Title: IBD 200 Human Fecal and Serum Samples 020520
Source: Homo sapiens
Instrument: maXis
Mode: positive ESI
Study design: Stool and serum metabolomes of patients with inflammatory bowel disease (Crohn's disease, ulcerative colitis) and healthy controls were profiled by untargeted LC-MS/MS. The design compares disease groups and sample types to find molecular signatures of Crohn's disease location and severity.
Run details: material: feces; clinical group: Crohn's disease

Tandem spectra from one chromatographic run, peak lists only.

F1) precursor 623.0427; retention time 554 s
strong (>30%): 540.006 477.988
medium (5-30%): 558.021 393.969 475.997 455.988 541.005 331.957 289.942 413.982 351.962 123.043 415.975
weak (<5%): 290.930

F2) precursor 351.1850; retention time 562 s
strong (>30%): 293.138 123.043 237.112 349.189 90.978 235.093
medium (5-30%): 291.156 80.949 193.084 233.114 125.021 295.151 235.134 294.140

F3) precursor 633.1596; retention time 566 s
strong (>30%): 123.042 207.097 630.505 137.056 194.125 195.098 279.116 333.170 377.302 573.303 242.849

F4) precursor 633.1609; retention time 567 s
strong (>30%): 193.088 197.080 403.325 123.042 226.953 90.977 179.069 80.947 242.851 358.064 310.834 283.115 132.988 253.107

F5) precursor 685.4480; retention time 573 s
strong (>30%): 123.044 137.057 218.923 216.924 158.966 179.068 249.114 165.056 181.087 307.118 367.183 352.893 205.086 335.181

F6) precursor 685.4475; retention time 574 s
strong (>30%): 216.926 237.112 226.950 123.046 267.122 193.086 137.062 197.080 312.142 191.068 80.947 683.375 401.178 413.188

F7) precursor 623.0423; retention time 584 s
strong (>30%): 540.006 558.022 477.989
medium (5-30%): 415.971 475.994 413.979 393.972 237.112 541.005 455.987 353.956 414.981 158.964 123.044

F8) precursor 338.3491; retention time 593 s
strong (>30%): 83.086 97.102 95.086 69.071 135.118 93.071 81.071 100.076 97.065 109.102 107.087 121.102 79.055
medium (5-30%): 111.082

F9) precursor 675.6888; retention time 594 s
strong (>30%): 338.343 321.318
medium (5-30%): 339.348 303.305 135.117 114.093 97.102 322.322 156.140 123.117 163.149 111.117 198.183
weak (<5%): 200.956

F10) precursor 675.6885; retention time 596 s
strong (>30%): 338.344 321.318
medium (5-30%): 339.346 303.306 322.321 111.116 121.102 240.234 254.250
weak (<5%): 340.348 226.953 149.134 128.109 81.072

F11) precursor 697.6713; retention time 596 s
strong (>30%): 360.324 361.329
medium (5-30%): 123.044 181.083 295.151 226.950 263.123 237.112 695.400 325.165 239.095 381.190
weak (<5%): 253.142 309.167

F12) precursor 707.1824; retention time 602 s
strong (>30%): 181.086 307.157 323.151 703.493 429.098 179.071 705.527 226.961 363.175 252.883 368.173 233.156 135.078 705.374

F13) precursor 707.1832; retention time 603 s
strong (>30%): 226.954 158.965 310.841 200.951 124.049 179.070 197.082 235.093 123.044 216.928 320.864 181.083 193.090 195.102

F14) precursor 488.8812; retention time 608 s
strong (>30%): 226.953 216.924 158.963 218.922
medium (5-30%): 209.082 487.224 123.043 80.947 487.290 486.756 283.120 223.097 206.887 211.095

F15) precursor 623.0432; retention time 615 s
strong (>30%): 540.005
medium (5-30%): 477.988 558.017 415.970 475.997 413.980 216.926 455.987 333.951 541.008 158.965 123.042 393.973 457.988

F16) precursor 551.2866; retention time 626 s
strong (>30%): 267.119 249.110 137.059 195.097 218.924 549.351 209.082 237.113 548.432 221.119 295.153 123.042 158.966 233.123

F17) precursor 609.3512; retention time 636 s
strong (>30%): 200.954 607.329 90.977
medium (5-30%): 218.920 237.110 351.185 123.039 336.929 216.923 267.121 311.150 83.059 193.087 323.147

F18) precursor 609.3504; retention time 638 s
strong (>30%): 609.343
medium (5-30%): 200.956 237.112 123.042 607.320 251.126 216.927 347.253 293.136 226.954 295.156 209.082 235.095 137.061

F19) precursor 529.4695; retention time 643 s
strong (>30%): 90.977 200.953 209.078 158.967 251.128 137.058 527.440 527.384 123.042 197.080 195.103 253.109 216.921 211.108

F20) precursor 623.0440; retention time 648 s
strong (>30%): 540.009 226.953 558.022
medium (5-30%): 158.966 477.988 393.975 216.925 331.956 455.989 475.997 413.979 193.085 295.152 415.974

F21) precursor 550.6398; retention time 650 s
strong (>30%): 158.964 218.921 181.081 80.949 90.978 237.111 179.070 191.071 219.098 279.121 257.067 215.069 208.896 209.075

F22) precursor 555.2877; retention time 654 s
strong (>30%): 158.964 90.976 123.042 181.086 226.953 216.925 193.083 552.643 553.277 223.094
medium (5-30%): 179.105 205.084 553.325 237.110

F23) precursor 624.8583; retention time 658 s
strong (>30%): 622.030
medium (5-30%): 623.034 540.006 226.952
weak (<5%): 123.042 216.928 477.988 158.967 475.991 558.012 393.982 197.082 181.086 218.920

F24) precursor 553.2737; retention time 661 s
strong (>30%): 550.629 551.630
medium (5-30%): 226.952 216.924 123.043 158.965 551.278 553.279 211.096 90.978 293.173 277.143 80.949 251.128

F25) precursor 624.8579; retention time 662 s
strong (>30%): 622.029
medium (5-30%): 623.032 540.009 226.952 216.926
weak (<5%): 477.985 558.012 90.978 200.955 413.980 237.113 137.058 475.994

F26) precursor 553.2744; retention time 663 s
strong (>30%): 550.626 551.628
medium (5-30%): 226.950 123.044 216.924 158.967 137.058 90.978 181.087 277.141 80.949 209.079 251.127 551.315

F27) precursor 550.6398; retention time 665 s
strong (>30%): 123.044 197.082 226.955 90.978 137.059 216.923 237.109 158.965 267.123 181.082 249.120 251.083 263.163 235.093

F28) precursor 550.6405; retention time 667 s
strong (>30%): 218.922 367.171 216.920 123.041 158.965 226.951 179.113 197.077 237.112 253.102 251.090 309.172 200.953 104.991

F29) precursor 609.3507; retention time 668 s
strong (>30%): 200.952 123.043
medium (5-30%): 216.922 226.953 90.978 197.078 218.924 158.966 237.108 336.930 181.086 311.154 351.181 132.989

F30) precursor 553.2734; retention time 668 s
strong (>30%): 550.628
medium (5-30%): 90.978 551.634 181.086 158.965 216.925 193.087 237.112 197.080 123.040 226.951 121.065 298.350 162.998
